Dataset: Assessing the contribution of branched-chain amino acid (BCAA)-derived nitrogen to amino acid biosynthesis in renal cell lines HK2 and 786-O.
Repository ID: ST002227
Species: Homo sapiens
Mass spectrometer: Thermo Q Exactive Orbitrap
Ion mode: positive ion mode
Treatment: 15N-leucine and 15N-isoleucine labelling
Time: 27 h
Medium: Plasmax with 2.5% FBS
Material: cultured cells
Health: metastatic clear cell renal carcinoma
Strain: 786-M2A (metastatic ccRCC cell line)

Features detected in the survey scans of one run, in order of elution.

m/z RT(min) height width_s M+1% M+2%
670.041 8.99 1.8e5 13 - -
232.040 8.99 1.7e5 26 - -
297.147 8.99 1.0e5 22 - -
108.011 9.01 5.5e5 17 - -
523.046 9.01 4.9e5 14 16 20
214.098 9.01 4.6e5 33 - -
127.021 9.01 3.7e5 17 - -
506.086 9.01 2.6e5 19 - -
648.060 9.01 2.2e5 12 - -
215.094 9.01 2.1e5 37 - -
400.027 9.01 1.5e5 9 - -
270.147 9.01 1.2e5 15 - -
631.100 9.01 9.2e4 8 - -
149.999 9.01 8.5e4 14 - -
143.048 9.03 5.4e5 19 - -
359.090 9.03 4.5e5 17 - -
189.030 9.03 2.2e5 19 - -
127.018 9.03 1.9e5 15 - -
227.102 9.03 1.3e5 109 - -
609.119 9.03 9.8e4 8 - -
401.194 9.03 9.2e4 15 - -
398.032 9.05 6.1e5 19 - -
257.148 9.05 1.9e5 107 - -
376.050 9.05 1.6e5 13 - -
126.028 9.05 1.6e5 18 - -
142.116 9.05 1.3e5 102 - -
421.597 9.05 1.2e5 9 - -
336.309 9.05 1.1e5 14 - -
501.064 9.05 1.1e5 14 - -
212.012 9.05 9.7e4 18 - -
126.061 9.05 9.5e4 13 - -
382.199 9.05 9.4e4 15 - -
626.078 9.05 9.1e4 12 - -
164.091 9.05 8.6e4 14 - -
188.127 9.05 8.4e4 68 - -
350.112 9.07 8.2e5 27 19 -
315.157 9.07 6.6e5 30 18 -
279.158 9.07 5.0e5 117 - -
174.991 9.07 1.9e5 111 - -
388.225 9.07 1.8e5 114 - -
148.042 9.07 1.6e5 15 - -
177.069 9.07 1.5e5 17 - -
128.070 9.07 1.5e5 106 - -
692.022 9.07 1.4e5 15 - -
225.134 9.07 1.3e5 8 - -
183.101 9.07 1.2e5 39 - -
155.106 9.07 1.2e5 18 - -
167.106 9.07 1.1e5 17 - -
233.914 9.09 1.0e6 83 - -
235.912 9.09 9.3e5 84 - -
88.075 9.09 6.6e5 13 - -
194.117 9.09 5.0e5 116 - -
130.159 9.09 4.4e5 120 - -
332.004 9.09 3.3e5 110 - -
253.179 9.09 2.5e5 115 - -
212.081 9.09 1.6e5 35 - -
244.117 9.09 1.6e5 27 - -
567.010 9.09 1.3e5 21 - -
306.253 9.09 1.3e5 107 - -
261.159 9.09 1.2e5 17 - -
158.173 9.09 1.1e5 12 - -
212.112 9.09 1.1e5 26 - -
126.029 9.09 8.8e4 8 - -
106.086 9.12 5.5e5 22 - -
145.985 9.12 3.9e5 96 - -
420.013 9.12 3.5e5 23 - -
180.044 9.12 2.6e5 92 - -
246.021 9.12 1.7e5 19 - -
126.007 9.12 1.7e5 10 - -
218.061 9.12 1.2e5 35 - -
196.063 9.12 1.0e5 13 - -
212.123 9.12 9.2e4 15 - -
212.181 9.12 8.5e4 14 - -
169.985 9.14 7.8e5 32 - -
146.165 9.14 4.6e5 86 - -
103.955 9.14 3.2e5 84 - -
125.107 9.14 2.4e5 111 - -
212.063 9.14 2.0e5 15 - -
427.153 9.14 1.8e5 31 - -
496.419 9.14 1.5e5 8 - -
105.953 9.14 1.5e5 76 - -
142.159 9.16 4.1e5 128 - -
400.243 9.16 1.9e5 111 - -
240.170 9.16 1.3e5 55 - -
101.059 9.16 1.3e5 107 - -
588.991 9.16 1.2e5 10 - -
142.086 9.16 1.1e5 14 - -
172.115 9.18 8.7e5 122 - -
441.995 9.18 2.2e5 26 - -
234.133 9.18 1.7e5 107 - -
611.182 9.18 1.2e5 105 - -
275.257 9.18 1.2e5 28 - -
610.972 9.18 9.6e4 8 - -
117.067 9.18 8.6e4 8 - -
176.091 9.18 8.5e4 9 - -
406.221 9.18 8.4e4 86 - -
110.071 9.20 9.7e5 5 - -
316.981 9.20 3.7e5 14 - -
101.115 9.20 1.8e5 64 - -
463.977 9.20 1.6e5 12 - -
88.112 9.20 1.3e5 111 - -
356.973 9.20 1.1e5 9 - -
199.180 9.20 9.8e4 20 - -
189.123 9.20 9.8e4 90 - -
86.060 9.22 8.3e5 33 - -
203.052 9.22 7.7e5 17 - -
114.055 9.22 2.4e5 15 - -
237.910 9.22 2.2e5 73 - -
209.978 9.22 1.8e5 15 - -
234.917 9.22 9.8e4 8 - -
306.245 9.22 9.7e4 14 - -
157.169 9.25 7.1e5 129 - -
335.094 9.25 3.6e5 13 - -
343.152 9.25 2.5e5 13 - -
139.050 9.25 1.9e5 8 - -
189.086 9.25 1.6e5 13 - -
139.017 9.27 7.5e5 115 - -
128.953 9.27 4.2e5 11 - -
230.095 9.27 2.5e5 13 - -
207.158 9.27 1.5e5 24 - -
95.060 9.27 1.3e5 22 - -
173.091 9.27 1.2e5 13 - -
104.106 9.29 5.3e5 6 - -
526.429 9.29 2.9e5 127 - -
344.033 9.29 2.7e5 111 - -
90.091 9.29 2.1e5 114 - -
180.159 9.29 1.9e5 4 - -
202.180 9.29 1.8e5 110 - -
251.184 9.31 3.8e5 134 - -
157.073 9.31 3.6e5 6 - -
328.185 9.31 2.7e5 4 - -
164.066 9.31 2.3e5 17 - -
496.419 9.31 2.1e5 5 - -
236.149 9.31 2.1e5 12 - -
97.991 9.35 5.4e5 37 - -
416.054 9.35 2.2e5 9 - -
98.984 9.37 6.8e5 15 - -
496.215 9.39 5.9e5 7 - -
87.078 9.41 8.0e5 9 - -
115.050 9.43 6.5e5 12 - -
235.024 9.43 6.3e5 9 - -
416.196 9.43 3.9e5 6 - -
622.246 9.50 1.1e6 10 - -
673.298 9.50 6.9e5 7 - -
86.095 9.54 3.0e5 13 - -
474.176 9.56 8.5e5 11 - -
646.279 9.58 8.7e5 7 - -
139.017 9.60 1.1e6 9 - -
408.642 9.60 1.1e6 14 - -
602.728 9.60 7.2e5 4 - -
91.988 9.60 2.9e5 25 - -
291.130 9.62 9.7e5 10 - -
257.771 9.62 3.6e5 12 - -
440.059 9.64 6.9e5 11 - -
86.095 9.64 3.4e5 12 - -
344.071 9.64 3.1e5 7 - -
110.027 9.66 1.1e6 7 - -
114.127 9.66 9.5e5 35 - -
105.110 9.66 7.9e5 12 - -
282.095 9.68 9.6e5 26 - -
473.167 9.70 1.1e6 12 - -
98.984 9.70 8.2e5 10 - -
86.095 9.70 5.4e5 6 - -
126.022 9.73 1.0e6 13 - -
302.073 9.73 7.2e5 19 - -
384.065 9.73 4.1e5 9 - -
258.135 9.75 7.9e5 10 - -
536.163 9.75 4.8e5 53 - -
221.018 9.77 7.0e5 14 - -
251.184 9.77 3.9e5 53 - -
411.092 9.79 3.2e5 10 - -
610.181 9.79 2.7e5 26 - -
350.112 9.81 5.8e5 40 - -
385.635 9.81 3.4e5 9 - -
394.351 9.81 2.6e5 15 - -
98.984 9.83 8.5e5 18 - -
240.141 9.83 5.0e5 45 - -
128.070 9.83 2.0e5 16 - -
354.283 9.85 2.9e5 5 - -
438.377 9.87 3.4e5 9 - -
212.084 9.87 3.2e5 25 - -
344.033 9.87 2.9e5 10 - -
234.917 9.87 2.0e5 14 - -
408.367 9.87 1.6e5 5 - -
132.120 9.87 1.3e5 14 - -
148.096 9.87 1.3e5 9 - -
155.106 9.87 1.3e5 11 - -
157.073 9.89 6.1e5 18 - -
217.106 9.89 5.6e5 51 - -
111.055 9.89 3.3e5 15 - -
270.147 9.89 2.6e5 11 - -
166.097 9.89 2.3e5 10 - -
236.112 9.89 2.0e5 5 - -
112.086 9.89 1.9e5 10 - -
212.062 9.89 1.5e5 9 - -
149.023 9.91 6.4e5 50 - -
375.197 9.91 2.2e5 11 - -
198.185 9.91 1.9e5 40 - -
132.097 9.91 1.8e5 6 - -
309.202 9.91 1.6e5 10 - -
